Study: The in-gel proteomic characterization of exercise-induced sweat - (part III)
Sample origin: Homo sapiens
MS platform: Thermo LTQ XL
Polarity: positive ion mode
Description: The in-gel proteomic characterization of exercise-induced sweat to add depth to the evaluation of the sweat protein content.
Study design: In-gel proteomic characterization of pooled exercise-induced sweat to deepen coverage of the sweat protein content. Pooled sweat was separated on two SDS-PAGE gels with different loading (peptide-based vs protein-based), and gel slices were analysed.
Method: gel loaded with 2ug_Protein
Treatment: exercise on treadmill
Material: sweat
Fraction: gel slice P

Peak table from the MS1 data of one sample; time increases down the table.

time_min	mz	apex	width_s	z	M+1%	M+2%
16.09	616.350	1.3e5	118	-	-	-
16.09	365.233	9.5e4	69	-	-	-
16.09	1062.486	8.8e4	129	-	-	-
16.20	572.386	6.5e6	117	1	28	4
16.20	459.302	3.9e5	138	1	19	-
16.20	493.242	2.5e5	102	-	-	-
16.20	1167.511	1.4e5	94	1	46	25
16.31	641.795	3.7e5	123	-	-	-
16.42	751.441	4.9e5	116	1	38	-
16.42	531.746	1.1e5	192	-	-	-
16.42	428.199	1.1e5	95	3	60	-
16.53	1282.585	1.3e5	116	1	66	36
16.65	729.459	1.3e6	123	1	38	7
16.65	519.312	8.8e5	115	1	24	4
16.76	651.284	4.3e5	33	2	47	-
16.76	541.294	1.8e5	115	-	-	-
16.76	614.458	1.1e5	39	-	-	-
16.76	584.259	9.9e4	183	-	-	-
16.98	374.283	1.3e5	125	-	-	-
17.08	560.302	1.1e6	125	-	-	-
17.08	1141.503	1.5e5	133	-	-	-
17.08	637.779	1.4e5	90	2	50	-
17.08	395.262	9.0e4	144	-	-	-
17.19	1148.466	2.7e5	147	-	-	-
17.19	578.750	2.0e5	140	2	53	-
17.19	582.284	1.6e5	127	1	36	-
17.19	1150.435	9.5e4	90	-	-	-
17.30	373.280	6.5e5	127	-	-	-
17.30	1172.421	8.3e4	112	-	-	-
17.30	1162.483	8.3e4	117	1	45	-
17.43	515.328	5.2e6	160	1	23	3
17.43	561.306	3.2e5	115	1	15	-
17.43	1145.460	3.2e5	77	1	58	26
17.43	564.747	2.7e5	147	-	-	-
17.43	537.310	2.2e5	143	1	27	-
17.43	431.261	1.4e5	160	-	-	-
17.43	1157.498	8.4e4	147	1	49	-
17.53	416.285	3.2e6	167	1	20	2
17.53	1126.484	1.0e6	140	1	53	20
17.53	570.753	5.7e5	134	2	50	-
